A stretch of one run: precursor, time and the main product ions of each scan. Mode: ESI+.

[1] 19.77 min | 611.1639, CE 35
195.124 [10],
196.211 [5],
236.170 [5],
237.284 [4],
287.042 [14],
365.289 [4],
366.267 [10],
368.246 [4],
369.275 [9],
397.253 [40],
398.250 [77],
399.273 [11],
431.005 [4],
436.195 [6],
437.162 [10],
448.216 [37],
449.170 [100],
450.259 [14],
578.290 [25],
579.424 [7],
592.335 [5],
593.303 [5]

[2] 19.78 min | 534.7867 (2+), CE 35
209.315 [8],
210.268 [4],
268.240 [2],
286.162 [100],
287.169 [11],
354.227 [14],
371.243 [4],
372.097 [21],
488.083 [3],
498.669 [4],
502.275 [3],
516.072 [26],
517.207 [29],
518.241 [5],
594.367 [4]

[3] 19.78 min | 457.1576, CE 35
158.914 [11],
161.194 [23],
204.188 [10],
205.218 [16],
277.092 [7],
295.017 [7],
325.046 [27],
329.724 [15],
335.720 [9],
385.356 [9],
399.148 [19],
402.299 [7],
406.107 [9],
410.729 [8],
413.119 [78],
421.125 [25],
422.292 [6],
429.302 [6],
430.442 [7],
439.053 [100],
440.233 [23],
448.434 [13]

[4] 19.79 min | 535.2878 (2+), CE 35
286.238 [48],
287.238 [100],
294.996 [6],
341.229 [6],
350.293 [12],
355.200 [16],
372.580 [16],
373.379 [23],
402.101 [6],
423.254 [11],
438.499 [7],
439.555 [9],
457.341 [6],
469.771 [7],
479.669 [6],
517.244 [67],
518.189 [59],
595.478 [9],
619.168 [6],
736.125 [17],
736.826 [21],
1032.308 [8]

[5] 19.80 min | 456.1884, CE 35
162.173 [11],
191.173 [10],
204.007 [15],
276.293 [12],
292.926 [13],
293.975 [33],
308.228 [11],
313.154 [10],
314.301 [79],
319.992 [26],
324.373 [15],
359.155 [40],
399.009 [15],
400.351 [11],
402.080 [20],
420.176 [14],
424.160 [100],
426.232 [19],
438.076 [70],
439.082 [15],
440.271 [13],
446.793 [14]

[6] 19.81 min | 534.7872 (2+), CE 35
192.237 [2],
209.163 [6],
210.202 [6],
263.264 [3],
268.373 [4],
286.183 [100],
287.160 [12],
342.209 [3],
354.217 [26],
369.973 [4],
371.475 [14],
372.213 [42],
439.088 [5],
497.991 [3],
499.169 [6],
502.216 [4],
506.160 [4],
516.083 [61],
517.147 [31],
518.584 [3],
594.305 [5],
736.217 [3]

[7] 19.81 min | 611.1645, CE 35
195.071 [12],
196.076 [5],
236.103 [5],
237.284 [3],
287.030 [6],
365.245 [6],
366.312 [10],
368.196 [5],
369.307 [9],
397.222 [47],
398.239 [89],
399.216 [14],
431.117 [3],
436.193 [6],
437.161 [11],
448.226 [38],
449.188 [100],
450.210 [14],
578.306 [32],
579.315 [6],
592.335 [7],
593.227 [6]

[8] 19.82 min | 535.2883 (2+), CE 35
268.454 [13],
286.177 [33],
287.229 [87],
353.923 [18],
355.118 [47],
373.192 [68],
421.375 [15],
439.263 [19],
453.967 [14],
463.698 [14],
481.739 [11],
489.232 [14],
499.017 [20],
502.993 [16],
517.045 [100],
518.234 [82],
519.723 [16],
526.822 [11],
595.432 [12],
672.136 [15],
736.343 [11],
736.972 [16]

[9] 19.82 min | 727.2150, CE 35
279.001 [3],
287.062 [100],
329.085 [5],
419.104 [5],
431.097 [3],
432.886 [5],
448.969 [16],
563.211 [3],
565.161 [2],
580.888 [10],
594.994 [21],
708.471 [8],
709.382 [5]

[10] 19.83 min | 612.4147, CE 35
268.185 [21],
287.092 [12],
288.109 [17],
397.213 [2],
398.244 [8],
399.236 [8],
400.398 [7],
430.184 [10],
432.170 [4],
448.256 [4],
450.038 [100],
451.309 [10],
580.277 [5],
594.211 [5]

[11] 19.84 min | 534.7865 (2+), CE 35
192.203 [2],
209.119 [6],
210.176 [5],
286.285 [19],
287.190 [4],
354.135 [32],
370.153 [9],
371.321 [15],
372.179 [100],
373.092 [3],
498.198 [4],
516.109 [66],
517.147 [7],
518.502 [2]

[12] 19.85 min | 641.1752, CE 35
317.055 [100],
333.089 [5],
359.076 [6],
383.130 [3],
397.117 [2],
429.283 [8],
443.087 [2],
461.116 [8],
479.106 [47],
597.290 [2],
613.214 [7],
623.339 [6]

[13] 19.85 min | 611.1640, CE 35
195.079 [14],
196.073 [6],
236.231 [6],
237.164 [4],
365.267 [7],
366.253 [12],
368.277 [7],
369.254 [10],
397.239 [45],
398.221 [99],
399.200 [17],
435.261 [3],
436.200 [6],
437.238 [14],
448.265 [44],
449.231 [100],
450.192 [20],
561.310 [3],
578.197 [30],
579.268 [8],
592.273 [10],
593.256 [5]

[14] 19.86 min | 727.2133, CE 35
269.042 [3],
287.187 [100],
329.111 [5],
419.070 [9],
431.214 [6],
433.073 [5],
448.972 [18],
457.208 [3],
461.203 [3],
475.095 [3],
491.171 [4],
529.239 [3],
534.936 [4],
563.374 [3],
564.888 [4],
581.176 [10],
594.939 [24],
646.160 [4],
708.461 [10],
709.372 [15],
710.355 [5],
710.969 [4]

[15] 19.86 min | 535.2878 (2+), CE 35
287.040 [6],
329.090 [4],
343.104 [4],
354.099 [13],
355.110 [31],
363.947 [3],
370.253 [3],
371.280 [15],
372.176 [41],
373.134 [100],
438.936 [8],
439.889 [5],
444.408 [5],
454.671 [4],
471.222 [4],
481.279 [5],
491.106 [5],
499.220 [7],
517.070 [56],
518.364 [5],
594.409 [3],
595.266 [6]

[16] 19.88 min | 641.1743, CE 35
302.135 [2],
317.105 [100],
333.161 [7],
359.189 [7],
383.142 [3],
397.233 [4],
429.282 [16],
448.227 [3],
461.195 [5],
479.052 [48],
597.301 [3],
609.405 [6],
613.184 [15],
622.379 [3],
623.246 [9]

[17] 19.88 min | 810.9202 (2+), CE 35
308.189 [4],
456.306 [4],
666.053 [23],
680.055 [90],
680.843 [10],
722.394 [17],
723.175 [7],
727.763 [9],
728.435 [4],
736.271 [100],
737.001 [89],
788.133 [38],
792.825 [5],
793.531 [21],
994.415 [6],
995.412 [4],
1065.574 [14],
1066.550 [6],
1164.522 [27],
1165.544 [17],
1221.499 [12],
1222.558 [9]

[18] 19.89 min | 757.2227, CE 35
253.109 [6],
293.254 [7],
302.224 [6],
317.159 [100],
323.169 [5],
358.821 [3],
449.038 [9],
462.418 [5],
479.065 [15],
505.099 [4],
544.203 [5],
553.452 [3],
561.730 [5],
562.504 [5],
611.021 [12],
624.955 [18],
636.793 [4],
652.213 [4],
711.996 [4],
738.381 [36],
739.306 [29],
740.362 [5]

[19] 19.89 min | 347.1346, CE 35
112.978 [2],
131.098 [2],
141.112 [5],
159.153 [10],
169.172 [10],
171.133 [100],
187.143 [11],
197.033 [11],
213.090 [37],
215.036 [44],
231.112 [3],
233.101 [10],
255.031 [10],
275.186 [3],
283.281 [2],
292.270 [12],
293.196 [9],
310.280 [34],
311.148 [29],
328.301 [58],
329.153 [38]

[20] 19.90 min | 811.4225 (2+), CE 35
666.216 [13],
667.050 [3],
680.243 [41],
680.994 [17],
722.953 [17],
728.078 [6],
736.381 [10],
736.994 [100],
737.947 [3],
788.504 [17],
793.663 [11],
994.408 [2],
995.466 [3],
1065.410 [3],
1066.451 [5],
1164.503 [7],
1165.528 [15],
1166.461 [4],
1221.587 [2],
1222.506 [7],
1223.516 [2]

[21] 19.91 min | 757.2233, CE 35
252.160 [4],
253.141 [5],
255.253 [5],
293.306 [5],
294.214 [3],
302.126 [4],
317.085 [100],
323.332 [9],
324.144 [5],
449.172 [12],
479.119 [15],
505.210 [4],
562.375 [7],
593.193 [6],
607.326 [3],
610.962 [17],
624.875 [14],
707.410 [3],
725.361 [4],
738.393 [23],
739.329 [19],
740.299 [8]

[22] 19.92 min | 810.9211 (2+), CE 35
308.288 [4],
666.065 [21],
679.766 [45],
680.458 [43],
722.335 [14],
723.036 [11],
727.675 [6],
728.390 [3],
736.341 [100],
737.008 [67],
787.784 [15],
788.492 [16],
793.326 [6],
793.953 [5],
994.469 [7],
1065.526 [11],
1066.557 [5],
1164.506 [23],
1165.475 [14],
1166.583 [3],
1221.488 [11],
1222.546 [5]

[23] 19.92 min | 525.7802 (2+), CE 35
160.109 [16],
204.143 [20],
219.265 [76],
220.255 [43],
232.193 [100],
233.323 [16],
234.344 [20],
235.169 [24],
237.093 [48],
275.271 [19],
289.184 [81],
291.354 [42],
294.250 [81],
320.239 [20],
363.412 [61],
450.268 [23],
468.176 [40],
493.272 [22],
507.149 [90],
508.181 [76],
516.247 [20],
781.521 [17]

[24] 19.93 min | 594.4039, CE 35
255.234 [6],
412.235 [3],
432.345 [3],
576.407 [100]

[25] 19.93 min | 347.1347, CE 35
115.148 [3],
131.027 [2],
141.129 [5],
159.092 [11],
169.118 [12],
171.198 [100],
187.153 [14],
197.126 [11],
213.164 [34],
215.113 [45],
233.151 [11],
255.077 [10],
283.176 [2],
293.256 [4],
310.357 [8],
311.195 [28],
328.377 [15],
329.187 [29]

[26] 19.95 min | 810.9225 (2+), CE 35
308.230 [2],
665.736 [8],
666.510 [10],
679.784 [29],
680.459 [22],
722.553 [15],
727.688 [4],
728.500 [3],
736.546 [100],
737.404 [12],
787.779 [12],
788.505 [10],
792.671 [3],
793.434 [3],
801.709 [4],
994.490 [4],
1065.423 [7],
1066.399 [4],
1164.438 [21],
1165.541 [9],
1221.492 [7],
1222.477 [4]

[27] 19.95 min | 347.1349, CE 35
115.032 [2],
131.043 [2],
141.141 [6],
159.106 [11],
169.137 [10],
171.067 [100],
187.135 [12],
197.018 [12],
213.139 [35],
215.143 [43],
219.109 [2],
233.087 [10],
255.062 [10],
292.975 [6],
311.086 [25],
329.230 [23]

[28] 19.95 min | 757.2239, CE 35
252.198 [54],
253.223 [23],
255.263 [12],
293.347 [37],
294.195 [24],
317.143 [55],
323.196 [61],
324.175 [37],
432.317 [20],
449.195 [13],
479.094 [12],
517.766 [13],
535.430 [43],
544.132 [25],
562.364 [39],
563.524 [12],
592.319 [18],
595.332 [17],
681.812 [16],
738.384 [100],
739.383 [84],
740.442 [34]

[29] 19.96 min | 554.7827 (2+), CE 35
383.121 [27],
392.349 [19],
458.050 [22],
462.148 [17],
473.506 [13],
490.954 [22],
496.121 [13],
498.707 [13],
510.210 [16],
511.238 [14],
517.236 [13],
519.191 [15],
520.141 [13],
536.101 [100],
537.191 [37],
538.277 [47],
542.479 [34],
543.202 [15],
545.307 [19],
548.287 [19],
576.500 [20],
691.075 [17]

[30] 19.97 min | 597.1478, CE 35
303.118 [100],
435.158 [9],
465.069 [18]

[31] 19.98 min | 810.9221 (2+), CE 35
308.292 [2],
666.093 [13],
679.994 [47],
680.869 [7],
722.614 [12],
727.672 [4],
728.406 [2],
736.549 [100],
737.384 [10],
788.106 [16],
788.971 [3],
793.086 [8],
793.836 [4],
802.022 [2],
995.446 [2],
1065.453 [8],
1066.478 [5],
1164.473 [16],
1165.520 [10],
1166.523 [2],
1221.484 [8],
1222.538 [4]

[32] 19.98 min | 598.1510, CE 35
303.154 [65],
304.050 [100],
310.098 [6],
332.349 [5],
385.333 [6],
400.092 [6],
416.081 [5],
435.096 [25],
436.171 [34],
448.304 [5],
465.092 [9],
466.152 [36],
485.319 [12],
501.488 [9],
508.680 [5],
516.390 [6],
526.050 [6],
549.078 [10],
554.389 [17],
570.724 [6],
580.362 [42],
587.095 [6]

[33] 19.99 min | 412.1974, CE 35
189.897 [14],
283.705 [16],
315.757 [14],
343.665 [95],
344.823 [14],
346.232 [17],
348.226 [41],
354.809 [13],
357.668 [26],
364.347 [23],
366.164 [32],
367.864 [22],
373.137 [19],
374.864 [86],
381.034 [43],
384.460 [100],
388.710 [22],
394.212 [98],
395.182 [14],
396.339 [24],
400.453 [16],
404.005 [17]

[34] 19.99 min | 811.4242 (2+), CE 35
666.307 [15],
666.997 [4],
680.215 [56],
680.923 [15],
722.826 [14],
723.531 [6],
728.248 [8],
736.746 [100],
737.393 [27],
737.995 [9],
788.474 [26],
793.228 [4],
794.015 [9],
995.518 [3],
1065.609 [5],
1066.509 [7],
1164.530 [10],
1165.568 [11],
1166.553 [7],
1221.605 [4],
1222.463 [8],
1223.411 [4]

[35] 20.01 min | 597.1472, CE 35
303.106 [100],
435.049 [16],
464.948 [15]

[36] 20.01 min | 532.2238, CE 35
281.240 [2],
370.145 [100]

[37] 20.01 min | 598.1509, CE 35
303.108 [76],
304.132 [88],
350.372 [5],
399.201 [6],
400.149 [6],
405.930 [9],
435.183 [41],
436.237 [100],
448.257 [7],
465.043 [11],
466.035 [60],
478.006 [6],
484.373 [6],
485.411 [5],
510.803 [5],
516.875 [17],
543.012 [5],
552.064 [7],
554.569 [25],
566.215 [10],
580.232 [36],
581.366 [7]

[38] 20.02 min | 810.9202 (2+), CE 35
308.193 [4],
456.254 [4],
665.826 [14],
666.455 [9],
679.780 [47],
680.444 [39],
722.604 [23],
727.649 [7],
736.287 [100],
736.968 [86],
787.828 [18],
788.433 [17],
793.541 [10],
801.670 [5],
994.318 [7],
995.483 [5],
1065.397 [12],
1066.459 [6],
1164.451 [27],
1165.469 [13],
1221.529 [10],
1222.492 [7]

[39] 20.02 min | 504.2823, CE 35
169.121 [7],
238.147 [3],
256.301 [91],
274.082 [6],
298.309 [4],
318.266 [5],
382.383 [3],
418.344 [17],
460.260 [100],
468.272 [3],
486.174 [4]

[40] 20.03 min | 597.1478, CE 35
303.088 [100],
435.126 [34],
464.942 [15],
578.405 [4],
579.076 [2]

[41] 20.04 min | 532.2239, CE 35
370.131 [100],
514.108 [2]

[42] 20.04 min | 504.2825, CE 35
151.069 [2],
238.279 [4],
256.213 [100],
274.231 [8],
298.359 [6],
318.269 [8],
418.319 [12],
424.340 [3],
460.330 [99],
468.266 [2],
486.243 [2]

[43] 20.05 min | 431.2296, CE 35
123.998 [18],
135.176 [40],
159.172 [20],
180.871 [12],
215.107 [17],
237.071 [43],
249.965 [65],
251.033 [78],
255.129 [10],
268.050 [81],
269.214 [100],
325.270 [12],
341.973 [56],
348.217 [32],
371.050 [72],
377.218 [21],
383.426 [16],
385.422 [12],
386.473 [34],
395.051 [11],
413.212 [93],
414.469 [29]

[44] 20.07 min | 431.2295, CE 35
162.882 [20],
167.038 [17],
174.190 [16],
233.222 [38],
236.141 [18],
251.230 [27],
255.244 [22],
268.297 [100],
269.307 [17],
273.193 [18],
274.199 [24],
282.217 [10],
284.005 [20],
292.108 [13],
326.192 [30],
371.242 [40],
393.813 [36],
400.855 [12],
403.451 [14],
404.156 [31],
413.241 [43],
414.664 [34]

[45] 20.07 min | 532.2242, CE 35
370.069 [100],
514.324 [2]

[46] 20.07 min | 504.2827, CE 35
151.137 [2],
169.127 [5],
186.988 [3],
256.257 [100],
274.170 [7],
298.372 [6],
318.262 [7],
418.339 [17],
424.215 [5],
459.726 [3],
460.328 [92],
487.251 [2]

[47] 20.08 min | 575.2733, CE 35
255.120 [7],
266.054 [7],
336.700 [6],
403.136 [5],
410.384 [5],
414.470 [9],
431.296 [5],
463.247 [5],
476.004 [5],
484.992 [6],
525.342 [12],
529.272 [4],
531.018 [7],
535.787 [5],
539.660 [4],
540.303 [8],
543.245 [36],
551.800 [5],
552.798 [10],
557.244 [100],
558.351 [24],
559.451 [7]

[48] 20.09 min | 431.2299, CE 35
157.068 [5],
159.072 [16],
197.236 [5],
215.085 [10],
233.169 [100],
249.814 [3],
250.983 [41],
255.266 [3],
268.093 [4],
268.871 [18],
314.242 [3],
318.702 [3],
325.347 [3],
359.101 [4],
372.010 [3],
377.193 [4],
395.290 [6],
412.849 [70],
421.920 [2]

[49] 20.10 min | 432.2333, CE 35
233.164 [7],
234.216 [12],
250.990 [3],
251.952 [6],
273.237 [5],
395.936 [3],
414.333 [100],
415.196 [9]

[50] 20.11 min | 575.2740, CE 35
253.143 [7],
255.234 [33],
273.201 [6],
383.343 [4],
385.970 [5],
412.463 [9],
435.182 [7],
479.071 [4],
485.037 [5],
487.255 [5],
509.930 [5],
525.312 [7],
540.299 [5],
542.353 [4],
543.318 [48],
546.203 [4],
547.342 [5],
552.729 [7],
556.254 [12],
557.199 [100],
558.357 [39],
559.301 [4]

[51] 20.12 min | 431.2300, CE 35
141.167 [4],
157.151 [6],
159.177 [11],
205.125 [7],
215.016 [5],
233.240 [100],
245.039 [5],
250.932 [40],
253.291 [4],
269.216 [13],
300.213 [12],
318.863 [5],
341.372 [8],
355.209 [4],
359.181 [4],
371.194 [7],
385.126 [7],
386.203 [5],
412.752 [69],
413.426 [23],
415.833 [10],
423.136 [10]

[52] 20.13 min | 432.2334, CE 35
233.057 [6],
234.116 [11],
251.942 [6],
255.227 [2],
273.148 [12],
396.342 [2],
413.769 [8],
414.403 [100],
415.404 [5]

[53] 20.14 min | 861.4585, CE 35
536.317 [31],
582.396 [23],
595.412 [30],
603.481 [21],
633.329 [28],
634.234 [24],
648.438 [38],
651.431 [48],
659.475 [34],
669.523 [39],
681.644 [31],
696.690 [29],
699.227 [71],
715.097 [31],
764.245 [22],
812.456 [28],
822.064 [27],
829.297 [43],
831.434 [43],
837.000 [67],
843.457 [100],
845.091 [52]

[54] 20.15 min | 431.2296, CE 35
142.124 [11],
195.200 [7],
233.206 [13],
245.292 [10],
253.129 [10],
271.296 [35],
297.219 [23],
306.105 [36],
309.307 [12],
327.022 [19],
349.977 [42],
369.692 [37],
371.009 [33],
376.762 [7],
385.098 [35],
387.120 [15],
388.029 [7],
403.165 [12],
412.439 [26],
413.234 [100],
414.059 [22],
423.316 [22]

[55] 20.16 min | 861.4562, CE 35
328.267 [22],
363.203 [31],
375.035 [55],
509.491 [35],
521.330 [64],
524.390 [22],
530.567 [48],
576.515 [22],
590.895 [40],
632.860 [46],
681.368 [23],
689.915 [31],
697.654 [24],
699.332 [83],
707.157 [40],
717.289 [22],
764.297 [68],
816.406 [58],
826.143 [33],
827.213 [24],
843.524 [100],
844.610 [36]

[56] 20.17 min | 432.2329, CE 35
233.064 [9],
234.142 [22],
251.135 [8],
251.946 [9],
253.068 [2],
255.205 [21],
268.107 [4],
273.182 [58],
396.185 [4],
414.246 [100],
415.381 [5]

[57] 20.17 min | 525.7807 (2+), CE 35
245.056 [23],
291.099 [27],
311.227 [27],
344.155 [20],
358.313 [40],
363.426 [26],
364.264 [20],
435.423 [17],
438.514 [25],
444.856 [24],
457.260 [43],
489.043 [16],
490.108 [18],
493.131 [24],
497.294 [21],
507.220 [100],
508.219 [71],
509.442 [34],
516.390 [41],
589.438 [24],
590.641 [16],
721.742 [28]

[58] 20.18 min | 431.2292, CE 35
211.191 [15],
251.312 [7],
255.294 [33],
268.040 [37],
269.266 [56],
272.150 [28],
287.008 [7],
300.017 [10],
341.657 [89],
345.388 [16],
357.418 [9],
363.966 [17],
369.245 [7],
375.203 [7],
377.131 [15],
385.456 [16],
395.190 [50],
399.349 [9],
412.371 [15],
413.393 [100],
414.401 [7],
422.663 [29]

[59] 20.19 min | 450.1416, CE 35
232.024 [2],
250.076 [32],
268.088 [100],
432.187 [6]

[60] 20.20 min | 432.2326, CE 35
160.149 [2],
185.159 [6],
198.999 [3],
238.212 [3],
250.927 [2],
255.249 [32],
256.295 [3],
268.059 [52],
273.312 [100],
280.108 [4],
303.166 [5],
361.209 [2],
375.360 [3],
389.173 [3],
398.781 [4],
403.333 [2],
414.466 [32],
415.341 [6],
424.375 [4]

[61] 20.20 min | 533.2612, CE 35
191.134 [10],
208.881 [17],
323.204 [4],
325.071 [4],
341.099 [7],
352.732 [5],
370.136 [30],
371.136 [100],
434.161 [5],
442.757 [4],
451.958 [4],
453.214 [4],
454.845 [11],
466.294 [4],
474.385 [5],
479.160 [6],
493.652 [4],
501.430 [5],
514.486 [14],
515.193 [25],
516.286 [7],
524.181 [7]

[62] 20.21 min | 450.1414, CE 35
250.157 [30],
268.071 [100],
432.090 [7]

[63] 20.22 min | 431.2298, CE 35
157.074 [54],
163.104 [98],
247.097 [29],
255.242 [23],
268.119 [25],
271.298 [36],
272.115 [30],
281.299 [31],
328.798 [25],
334.300 [60],
338.670 [48],
340.888 [46],
343.011 [56],
383.184 [28],
385.301 [53],
387.040 [30],
395.159 [59],
399.869 [36],
402.981 [35],
413.089 [87],
414.243 [87],
414.897 [100]

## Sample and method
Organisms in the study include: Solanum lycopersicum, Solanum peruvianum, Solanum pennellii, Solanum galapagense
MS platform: LTQ-FT (Thermo Fisher Scientific)
This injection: organism: Solanum habrochaites; cultivar: LA1777; tissue: fruit
Data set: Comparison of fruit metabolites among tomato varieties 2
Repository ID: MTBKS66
